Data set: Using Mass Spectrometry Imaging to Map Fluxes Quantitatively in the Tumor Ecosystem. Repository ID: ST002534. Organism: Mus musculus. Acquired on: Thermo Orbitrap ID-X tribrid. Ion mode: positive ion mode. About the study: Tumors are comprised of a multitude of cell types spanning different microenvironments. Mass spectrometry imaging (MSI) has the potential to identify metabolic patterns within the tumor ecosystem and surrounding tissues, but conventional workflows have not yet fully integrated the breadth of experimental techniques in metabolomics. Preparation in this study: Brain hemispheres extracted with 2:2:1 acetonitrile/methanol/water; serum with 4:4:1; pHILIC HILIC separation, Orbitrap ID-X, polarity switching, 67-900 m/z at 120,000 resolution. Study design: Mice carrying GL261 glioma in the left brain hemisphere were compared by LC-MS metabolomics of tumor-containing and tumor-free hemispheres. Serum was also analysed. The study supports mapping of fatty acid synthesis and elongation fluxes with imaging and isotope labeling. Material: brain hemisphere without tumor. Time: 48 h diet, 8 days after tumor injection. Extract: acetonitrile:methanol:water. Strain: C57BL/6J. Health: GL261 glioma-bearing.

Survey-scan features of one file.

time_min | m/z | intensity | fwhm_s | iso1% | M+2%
7.56 | 149.023 | 3.6e3 | 42 | - | -
7.56 | 206.055 | 2.5e3 | 10 | - | -
7.59 | 84.081 | 2.1e4 | 8 | - | -
7.59 | 303.048 | 1.8e4 | 12 | - | -
7.59 | 121.966 | 1.4e4 | 32 | - | -
7.59 | 198.953 | 7.5e3 | 17 | - | -
7.59 | 89.060 | 7.1e3 | 17 | - | -
7.59 | 250.093 | 5.6e3 | 10 | - | -
7.63 | 245.027 | 4.8e4 | 10 | - | -
7.63 | 223.075 | 4.0e4 | 12 | - | -
7.63 | 268.104 | 2.6e4 | 59 | 12 | -
7.63 | 278.994 | 1.4e4 | 8 | - | -
7.63 | 255.132 | 1.1e4 | 8 | - | -
7.63 | 245.057 | 9.3e3 | 8 | - | -
7.63 | 611.027 | 9.3e3 | 10 | - | -
7.63 | 346.125 | 8.4e3 | 23 | - | -
7.63 | 145.105 | 7.4e3 | 8 | - | -
7.63 | 261.001 | 6.7e3 | 8 | - | -
7.63 | 330.073 | 5.4e3 | 44 | - | -
7.63 | 72.081 | 5.4e3 | 19 | - | -
7.66 | 589.045 | 4.3e4 | 10 | 22 | -
7.66 | 567.062 | 1.7e4 | 10 | - | -
7.66 | 422.036 | 1.5e4 | 12 | - | -
7.66 | 74.096 | 1.2e4 | 13 | - | -
7.66 | 95.060 | 1.2e4 | 26 | - | -
7.66 | 240.071 | 9.7e3 | 12 | - | -
7.66 | 219.134 | 9.3e3 | 10 | - | -
7.66 | 89.115 | 9.0e3 | 10 | - | -
7.66 | 276.155 | 8.4e3 | 13 | - | -
7.66 | 160.097 | 6.0e3 | 84 | - | -
7.66 | 132.055 | 5.3e3 | 17 | - | -
7.66 | 120.066 | 5.3e3 | 48 | - | -
7.66 | 241.154 | 4.7e3 | 97 | - | -
7.66 | 245.023 | 4.6e3 | 10 | - | -
7.66 | 122.071 | 4.3e3 | 17 | - | -
7.66 | 307.032 | 3.9e3 | 8 | - | -
7.69 | 123.964 | 7.4e3 | 25 | - | -
7.69 | 123.100 | 7.1e3 | 12 | - | -
7.72 | 291.130 | 4.2e4 | 10 | - | -
7.72 | 156.075 | 3.6e4 | 6 | - | -
7.72 | 152.055 | 3.1e4 | 12 | - | -
7.72 | 386.039 | 1.1e4 | 8 | - | -
7.72 | 540.030 | 1.1e4 | 10 | - | -
7.72 | 522.009 | 7.1e3 | 12 | - | -
7.72 | 91.016 | 5.0e3 | 8 | - | -
7.72 | 194.117 | 4.3e3 | 59 | - | -
7.72 | 126.066 | 4.1e3 | 48 | - | -
7.72 | 139.018 | 3.9e3 | 19 | - | -
7.72 | 110.060 | 2.9e3 | 12 | - | -
7.72 | 400.244 | 2.6e3 | 15 | - | -
7.72 | 75.010 | 2.5e3 | 12 | - | -
7.75 | 727.123 | 6.3e4 | 10 | 24 | -
7.75 | 442.043 | 4.2e4 | 12 | 9 | -
7.75 | 202.180 | 2.0e4 | 146 | - | -
7.75 | 158.154 | 1.9e4 | 13 | - | -
7.75 | 749.105 | 1.7e4 | 8 | - | -
7.75 | 402.021 | 1.2e4 | 12 | - | -
7.75 | 133.080 | 8.5e3 | 14 | - | -
7.75 | 506.006 | 8.3e3 | 12 | - | -
7.75 | 132.102 | 8.2e3 | 14 | - | -
7.75 | 505.085 | 7.4e3 | 10 | - | -
7.75 | 123.080 | 6.9e3 | 42 | - | -
7.75 | 405.162 | 6.7e3 | 8 | - | -
7.75 | 814.148 | 5.9e3 | 21 | - | -
7.75 | 562.012 | 5.8e3 | 8 | - | -
7.75 | 408.107 | 5.4e3 | 12 | - | -
7.75 | 232.140 | 4.8e3 | 15 | - | -
7.75 | 617.823 | 4.6e3 | 17 | - | -
7.75 | 193.133 | 4.1e3 | 33 | - | -
7.75 | 424.003 | 3.7e3 | 8 | - | -
7.79 | 427.095 | 2.4e4 | 15 | 14 | -
7.79 | 408.029 | 2.4e4 | 12 | - | -
7.79 | 80.049 | 2.4e4 | 29 | - | -
7.79 | 138.091 | 1.8e4 | 17 | - | -
7.79 | 170.092 | 1.8e4 | 35 | - | -
7.79 | 106.086 | 1.5e4 | 12 | - | -
7.79 | 464.025 | 1.5e4 | 12 | - | -
7.79 | 145.134 | 1.1e4 | 30 | - | -
7.79 | 121.086 | 9.8e3 | 13 | - | -
7.79 | 543.991 | 9.8e3 | 12 | - | -
7.79 | 827.755 | 7.2e3 | 25 | - | -
7.79 | 279.155 | 6.3e3 | 12 | - | -
7.79 | 103.075 | 6.0e3 | 19 | - | -
7.79 | 787.089 | 5.2e3 | 10 | - | -
7.79 | 706.226 | 5.1e3 | 21 | - | -
7.79 | 486.006 | 4.2e3 | 12 | - | -
7.79 | 188.176 | 3.1e3 | 29 | - | -
7.79 | 239.135 | 2.9e3 | 25 | - | -
7.79 | 115.123 | 2.5e3 | 31 | - | -
7.82 | 93.045 | 2.7e4 | 37 | - | -
7.82 | 234.077 | 2.4e4 | 50 | - | -
7.82 | 213.073 | 2.2e4 | 29 | - | -
7.82 | 538.084 | 1.4e4 | 10 | - | -
7.82 | 95.060 | 1.4e4 | 8 | - | -
7.82 | 98.984 | 1.0e4 | 15 | - | -
7.82 | 128.953 | 8.0e3 | 15 | - | -
7.82 | 89.115 | 6.2e3 | 17 | - | -
7.82 | 250.051 | 5.8e3 | 39 | - | -
7.82 | 199.180 | 5.0e3 | 222 | - | -
7.82 | 80.024 | 4.0e3 | 21 | - | -
7.85 | 83.060 | 2.9e4 | 50 | - | -
7.85 | 81.044 | 2.8e4 | 46 | - | -
7.85 | 220.925 | 1.1e4 | 21 | - | -
7.85 | 426.991 | 9.4e3 | 17 | - | -
7.85 | 261.121 | 3.8e3 | 33 | - | -
7.88 | 283.019 | 2.9e4 | 12 | - | -
7.88 | 158.154 | 2.0e4 | 14 | - | -
7.88 | 106.086 | 1.6e4 | 14 | - | -
7.88 | 243.074 | 1.6e4 | 16 | - | -
7.88 | 121.966 | 1.6e4 | 12 | - | -
7.88 | 278.125 | 1.5e4 | 19 | - | -
7.88 | 103.131 | 1.3e4 | 8 | - | -
7.88 | 90.091 | 1.2e4 | 16 | - | -
7.88 | 114.091 | 1.2e4 | 51 | - | -
7.88 | 198.953 | 1.1e4 | 16 | - | -
7.88 | 121.086 | 9.7e3 | 19 | - | -
7.88 | 339.014 | 8.3e3 | 10 | - | -
7.88 | 305.001 | 7.9e3 | 10 | - | -
7.88 | 124.087 | 7.7e3 | 12 | - | -
7.88 | 188.070 | 7.3e3 | 27 | - | -
7.88 | 290.098 | 6.8e3 | 10 | - | -
7.88 | 164.930 | 6.6e3 | 29 | - | -
7.88 | 265.056 | 6.4e3 | 14 | - | -
7.88 | 231.181 | 6.3e3 | 8 | - | -
7.88 | 128.071 | 6.2e3 | 27 | - | -
7.88 | 132.056 | 5.8e3 | 46 | - | -
7.88 | 360.996 | 5.7e3 | 17 | - | -
7.88 | 72.081 | 5.5e3 | 12 | - | -
7.88 | 320.109 | 5.5e3 | 8 | - | -
7.88 | 113.107 | 4.3e3 | 31 | - | -
7.88 | 89.060 | 4.2e3 | 8 | - | -
7.88 | 278.063 | 4.0e3 | 10 | - | -
7.88 | 128.082 | 2.7e3 | 12 | - | -
7.88 | 163.061 | 2.5e3 | 8 | - | -
7.92 | 98.984 | 2.2e4 | 8 | - | -
7.92 | 112.051 | 1.6e4 | 21 | - | -
7.92 | 190.107 | 1.5e4 | 29 | - | -
7.92 | 203.086 | 1.4e4 | 102 | - | -
7.92 | 375.115 | 1.3e4 | 12 | - | -
7.92 | 299.085 | 1.3e4 | 10 | - | -
7.92 | 303.032 | 1.2e4 | 8 | - | -
7.92 | 100.076 | 6.5e3 | 21 | - | -
7.92 | 145.097 | 4.9e3 | 12 | - | -
7.92 | 206.154 | 4.6e3 | 79 | - | -
7.92 | 573.949 | 3.6e3 | 10 | - | -
7.95 | 529.973 | 3.7e4 | 10 | 15 | -
7.95 | 828.089 | 1.7e4 | 17 | - | -
7.95 | 621.319 | 1.6e4 | 14 | - | -
7.95 | 567.970 | 1.5e4 | 12 | - | -
7.95 | 828.256 | 1.3e4 | 21 | - | -
7.95 | 589.952 | 1.2e4 | 10 | - | -
7.95 | 551.954 | 8.6e3 | 10 | - | -
7.95 | 617.948 | 6.3e3 | 14 | - | -
7.95 | 618.200 | 5.7e3 | 15 | - | -
7.95 | 814.239 | 5.4e3 | 14 | - | -
7.95 | 828.758 | 4.0e3 | 12 | - | -
7.95 | 567.932 | 4.0e3 | 8 | - | -
7.95 | 276.196 | 3.9e3 | 25 | - | -
7.95 | 273.058 | 2.8e3 | 10 | - | -
7.98 | 263.087 | 2.5e4 | 25 | - | -
7.98 | 551.967 | 2.0e4 | 10 | - | -
7.98 | 589.010 | 1.6e4 | 10 | - | -
7.98 | 621.569 | 1.2e4 | 37 | - | -
7.98 | 621.194 | 1.1e4 | 12 | 63 | -
7.98 | 545.950 | 7.5e3 | 8 | - | -
7.98 | 97.991 | 6.6e3 | 79 | - | -
7.98 | 106.052 | 5.3e3 | 23 | - | -
7.98 | 333.058 | 5.0e3 | 10 | - | -
7.98 | 305.048 | 4.2e3 | 15 | - | -
7.98 | 124.039 | 3.3e3 | 27 | - | -
8.01 | 242.642 | 5.8e4 | 12 | 26 | -
8.01 | 744.083 | 4.8e4 | 10 | 18 | -
8.01 | 709.935 | 3.2e4 | 17 | - | -
8.01 | 710.221 | 2.2e4 | 17 | - | -
8.01 | 95.060 | 1.2e4 | 17 | - | -
8.01 | 710.364 | 1.1e4 | 21 | - | -
8.01 | 621.444 | 1.1e4 | 23 | - | -
8.01 | 132.102 | 7.9e3 | 19 | - | -
8.01 | 131.118 | 7.7e3 | 37 | - | -
8.01 | 828.592 | 7.1e3 | 17 | - | -
8.01 | 766.064 | 6.7e3 | 8 | - | -
8.01 | 306.093 | 6.6e3 | 10 | - | -
8.01 | 99.055 | 4.9e3 | 23 | - | -
8.01 | 97.076 | 3.5e3 | 37 | - | -
8.01 | 365.105 | 3.4e3 | 8 | - | -
8.01 | 484.276 | 3.2e3 | 10 | - | -
8.05 | 259.042 | 5.1e4 | 8 | - | -
8.05 | 238.038 | 3.7e4 | 10 | - | -
8.05 | 710.078 | 3.7e4 | 17 | - | -
8.05 | 249.072 | 2.0e4 | 10 | - | -
8.05 | 86.060 | 1.5e4 | 8 | - | -
8.05 | 90.091 | 1.5e4 | 12 | - | -
8.05 | 148.058 | 1.3e4 | 12 | - | -
8.05 | 205.118 | 1.2e4 | 10 | - | -
8.05 | 827.923 | 9.1e3 | 31 | 100 | -
8.05 | 88.076 | 8.4e3 | 37 | - | -
8.05 | 621.820 | 7.6e3 | 25 | - | -
8.05 | 618.073 | 5.4e3 | 35 | - | -
8.05 | 157.074 | 4.1e3 | 37 | - | -
8.05 | 97.065 | 4.0e3 | 19 | - | -
8.05 | 427.378 | 3.9e3 | 21 | - | -
8.05 | 129.102 | 3.6e3 | 23 | - | -
8.05 | 124.076 | 2.9e3 | 12 | - | -
8.05 | 304.299 | 2.6e3 | 21 | - | -
8.08 | 709.792 | 2.4e4 | 25 | - | -
8.08 | 187.000 | 2.1e4 | 10 | - | -
8.08 | 211.155 | 1.1e4 | 13 | - | -
8.08 | 275.037 | 1.1e4 | 12 | - | -
8.08 | 347.058 | 8.4e3 | 23 | - | -
8.08 | 72.081 | 5.6e3 | 36 | - | -
8.08 | 110.060 | 3.5e3 | 40 | - | -
8.08 | 108.081 | 2.4e3 | 12 | - | -
8.11 | 84.044 | 6.7e4 | 10 | - | -
8.11 | 287.087 | 4.0e4 | 10 | - | -
8.11 | 609.189 | 3.0e4 | 8 | - | -
8.11 | 350.156 | 2.9e4 | 12 | - | -
8.11 | 538.168 | 2.5e4 | 12 | 22 | -
8.11 | 269.077 | 2.4e4 | 10 | - | -
8.11 | 349.062 | 2.3e4 | 10 | - | -
8.11 | 173.477 | 2.3e4 | 23 | - | -
8.11 | 408.161 | 2.3e4 | 10 | - | -
8.11 | 102.055 | 2.3e4 | 10 | - | -
8.11 | 289.053 | 2.2e4 | 10 | - | -
8.11 | 208.982 | 1.8e4 | 12 | - | -
8.11 | 241.082 | 1.7e4 | 10 | - | -
8.11 | 363.151 | 1.6e4 | 10 | - | -
8.11 | 121.966 | 1.6e4 | 12 | - | -
8.11 | 647.145 | 1.4e4 | 8 | - | -
8.11 | 709.649 | 1.3e4 | 23 | - | -
8.11 | 404.026 | 1.2e4 | 10 | - | -
8.11 | 230.964 | 1.2e4 | 10 | - | -
8.11 | 264.978 | 1.1e4 | 12 | - | -
8.11 | 539.122 | 8.9e3 | 15 | - | -
8.11 | 116.071 | 8.4e3 | 13 | - | -
8.11 | 286.959 | 7.9e3 | 8 | - | -
8.11 | 140.995 | 7.8e3 | 12 | - | -
8.11 | 475.203 | 7.6e3 | 8 | - | -
8.11 | 100.076 | 7.5e3 | 17 | - | -
8.11 | 665.583 | 4.8e3 | 63 | - | -
8.11 | 154.061 | 3.3e3 | 13 | - | -
8.14 | 259.092 | 1.5e4 | 10 | - | -
8.14 | 145.134 | 1.4e4 | 23 | - | -
8.14 | 91.054 | 1.2e4 | 10 | - | -
8.14 | 88.039 | 9.4e3 | 13 | - | -
8.14 | 314.108 | 6.4e3 | 13 | - | -
8.14 | 123.964 | 6.3e3 | 15 | - | -
8.14 | 151.061 | 6.1e3 | 80 | - | -
8.14 | 103.075 | 6.0e3 | 15 | - | -
8.14 | 123.100 | 5.9e3 | 25 | - | -
8.14 | 621.067 | 5.8e3 | 29 | - | -
8.14 | 447.029 | 5.5e3 | 8 | - | -
8.14 | 113.107 | 5.3e3 | 31 | - | -
8.14 | 301.053 | 4.5e3 | 12 | - | -
8.14 | 82.048 | 3.9e3 | 57 | - | -
8.14 | 829.089 | 3.6e3 | 12 | - | -
8.14 | 108.068 | 3.6e3 | 25 | - | -
8.14 | 214.253 | 3.2e3 | 74 | - | -
8.14 | 105.070 | 3.1e3 | 46 | - | -
8.17 | 669.079 | 3.7e4 | 8 | 29 | 50
8.17 | 635.141 | 2.8e4 | 10 | - | -
8.17 | 168.102 | 1.9e4 | 13 | - | -
8.17 | 279.071 | 1.6e4 | 12 | - | -
8.17 | 151.073 | 1.5e4 | 19 | - | -
8.17 | 158.154 | 1.4e4 | 17 | - | -
8.17 | 590.090 | 1.3e4 | 12 | - | -
8.17 | 86.060 | 1.3e4 | 15 | - | -
8.17 | 93.040 | 1.2e4 | 10 | - | -
8.17 | 444.032 | 1.2e4 | 10 | - | -
8.17 | 377.069 | 1.2e4 | 10 | - | -
8.17 | 472.193 | 1.0e4 | 8 | - | -
8.17 | 124.087 | 7.8e3 | 23 | - | -
8.17 | 89.060 | 7.0e3 | 17 | - | -
8.17 | 262.140 | 6.3e3 | 8 | - | -
8.17 | 297.082 | 4.9e3 | 17 | - | -
8.17 | 240.142 | 4.4e3 | 79 | - | -
8.17 | 139.050 | 4.1e3 | 98 | - | -
8.17 | 214.099 | 3.8e3 | 42 | - | -
8.17 | 269.107 | 2.8e3 | 17 | - | -
8.21 | 212.092 | 6.6e4 | 34 | - | -
8.21 | 307.083 | 5.0e4 | 11 | 28 | -
8.21 | 136.062 | 3.0e4 | 19 | - | -
8.21 | 220.935 | 1.8e4 | 10 | - | -
8.21 | 193.997 | 1.8e4 | 6 | - | -
8.21 | 276.930 | 1.7e4 | 10 | - | -
8.21 | 362.964 | 1.2e4 | 13 | - | -
8.21 | 116.143 | 1.0e4 | 12 | - | -
8.21 | 258.920 | 9.6e3 | 10 | - | -
8.21 | 789.123 | 9.6e3 | 11 | - | -
8.21 | 710.507 | 6.3e3 | 19 | - | -
8.21 | 226.180 | 5.1e3 | 19 | - | -
8.21 | 203.183 | 3.6e3 | 23 | - | -
8.24 | 90.091 | 1.1e4 | 11 | - | -
8.24 | 236.934 | 7.8e3 | 35 | - | -
8.24 | 372.114 | 6.7e3 | 12 | - | -
8.24 | 118.065 | 4.7e3 | 91 | - | -
8.24 | 176.962 | 4.2e3 | 27 | - | -
8.24 | 173.081 | 3.4e3 | 13 | - | -
8.24 | 394.883 | 3.2e3 | 38 | - | -
8.27 | 245.077 | 1.6e4 | 11 | - | -
8.27 | 130.159 | 1.4e4 | 19 | - | -
8.27 | 121.966 | 1.3e4 | 8 | - | -
8.27 | 145.134 | 1.0e4 | 11 | - | -
8.27 | 115.087 | 7.3e3 | 80 | - | -
8.27 | 152.079 | 6.9e3 | 25 | - | -
8.27 | 139.018 | 6.5e3 | 27 | - | -
8.27 | 116.071 | 6.2e3 | 11 | - | -
8.27 | 125.071 | 4.9e3 | 97 | - | -
8.27 | 342.103 | 4.1e3 | 12 | - | -
8.27 | 237.937 | 3.3e3 | 42 | - | -
8.27 | 154.086 | 2.9e3 | 33 | - | -
8.30 | 176.965 | 1.4e4 | 40 | - | -
8.30 | 93.040 | 1.1e4 | 8 | - | -
8.30 | 176.964 | 9.9e3 | 27 | - | -
8.30 | 199.987 | 8.4e3 | 8 | - | -
8.30 | 123.964 | 7.3e3 | 25 | - | -
8.30 | 99.055 | 4.7e3 | 13 | - | -
8.30 | 284.053 | 4.5e3 | 11 | - | -
8.33 | 352.928 | 6.9e4 | 13 | - | -
8.33 | 352.925 | 2.3e4 | 15 | - | -
8.33 | 239.967 | 1.5e4 | 38 | - | -
8.33 | 255.945 | 1.1e4 | 52 | - | -
8.33 | 355.019 | 7.5e3 | 8 | - | -
8.33 | 89.060 | 5.9e3 | 8 | - | -
8.33 | 317.015 | 3.6e3 | 38 | - | -
8.33 | 414.848 | 2.4e3 | 13 | - | -
8.36 | 98.984 | 6.8e4 | 11 | - | -
8.36 | 138.091 | 1.7e4 | 31 | - | -
8.36 | 98.983 | 1.2e4 | 44 | - | -
8.36 | 392.915 | 7.5e3 | 36 | - | -
8.36 | 123.040 | 5.4e3 | 21 | - | -
8.36 | 116.002 | 4.5e3 | 50 | - | -
8.36 | 456.909 | 4.2e3 | 19 | - | -
8.36 | 464.884 | 3.2e3 | 13 | - | -
8.40 | 552.845 | 5.1e4 | 235 | - | -
8.40 | 257.978 | 3.6e4 | 44 | 13 | 12
8.40 | 275.988 | 1.6e4 | 36 | - | -
8.40 | 880.827 | 1.4e4 | 33 | - | -
8.40 | 393.907 | 1.0e4 | 48 | - | -
8.40 | 215.187 | 1.0e4 | 17 | - | -
8.40 | 299.004 | 7.8e3 | 44 | - | -
8.40 | 188.070 | 6.1e3 | 36 | - | -
8.40 | 528.886 | 6.1e3 | 13 | - | -
8.40 | 280.994 | 6.0e3 | 46 | - | -
8.40 | 210.061 | 5.7e3 | 8 | - | -
8.40 | 414.862 | 5.0e3 | 63 | - | -
8.40 | 74.060 | 3.6e3 | 19 | - | -
8.40 | 377.947 | 3.4e3 | 13 | - | -
8.40 | 536.885 | 3.1e3 | 21 | - | -
8.40 | 273.917 | 3.0e3 | 17 | - | -
8.43 | 704.863 | 4.8e4 | 35 | - | -
8.43 | 158.959 | 4.1e4 | 19 | 5 | -
8.43 | 374.905 | 1.4e4 | 40 | - | -
8.43 | 550.868 | 1.0e4 | 36 | - | -
8.43 | 746.099 | 7.5e3 | 11 | - | -
8.43 | 103.956 | 4.3e3 | 19 | - | -
8.43 | 149.023 | 3.0e3 | 19 | - | -
8.43 | 111.080 | 2.5e3 | 21 | - | -
8.43 | 164.067 | 2.3e3 | 19 | - | -
8.46 | 173.478 | 1.6e4 | 27 | - | -
8.46 | 93.045 | 1.0e4 | 15 | - | -
8.46 | 158.154 | 9.7e3 | 37 | - | -
8.46 | 123.100 | 8.5e3 | 27 | - | -
8.46 | 91.054 | 6.2e3 | 13 | - | -
8.46 | 530.903 | 5.2e3 | 44 | - | -
8.46 | 86.096 | 4.2e3 | 11 | - | -
8.49 | 74.096 | 2.9e4 | 19 | - | -
8.49 | 93.040 | 1.4e4 | 23 | - | -
8.49 | 259.021 | 9.2e3 | 11 | - | -
8.49 | 86.060 | 8.3e3 | 31 | - | -
8.49 | 89.115 | 6.1e3 | 29 | - | -
8.49 | 89.060 | 5.4e3 | 10 | - | -
8.49 | 123.040 | 3.8e3 | 13 | - | -
8.49 | 142.086 | 2.9e3 | 21 | - | -
8.49 | 572.850 | 2.5e3 | 21 | - | -
8.49 | 572.816 | 2.3e3 | 10 | - | -
8.52 | 83.060 | 9.0e3 | 13 | - | -
8.52 | 114.091 | 8.7e3 | 35 | - | -
8.52 | 121.086 | 8.1e3 | 10 | - | -
8.52 | 84.044 | 6.4e3 | 42 | - | -
8.52 | 148.060 | 6.2e3 | 15 | - | -
8.52 | 529.903 | 5.5e3 | 44 | - | -
8.52 | 553.846 | 4.9e3 | 36 | - | -
8.52 | 90.055 | 4.2e3 | 25 | - | -
8.52 | 705.866 | 3.4e3 | 31 | - | -
8.55 | 81.045 | 6.7e4 | 12 | - | -
8.55 | 619.996 | 4.7e4 | 10 | 15 | -
8.55 | 145.134 | 1.1e4 | 13 | - | -
8.55 | 795.960 | 1.0e4 | 12 | - | -
8.55 | 152.057 | 8.8e3 | 8 | - | -
8.55 | 112.050 | 8.2e3 | 12 | - | -
8.55 | 466.014 | 7.8e3 | 8 | - | -
8.55 | 170.092 | 6.1e3 | 19 | - | -
8.55 | 139.018 | 5.8e3 | 25 | - | -
8.55 | 289.980 | 4.5e3 | 8 | - | -
8.55 | 173.081 | 4.0e3 | 25 | - | -
8.55 | 194.982 | 3.5e3 | 17 | - | -
8.55 | 405.846 | 3.4e3 | 15 | - | -
8.55 | 127.087 | 3.1e3 | 15 | - | -
8.59 | 606.085 | 1.9e4 | 12 | 21 | -
8.59 | 215.016 | 7.3e3 | 19 | - | -
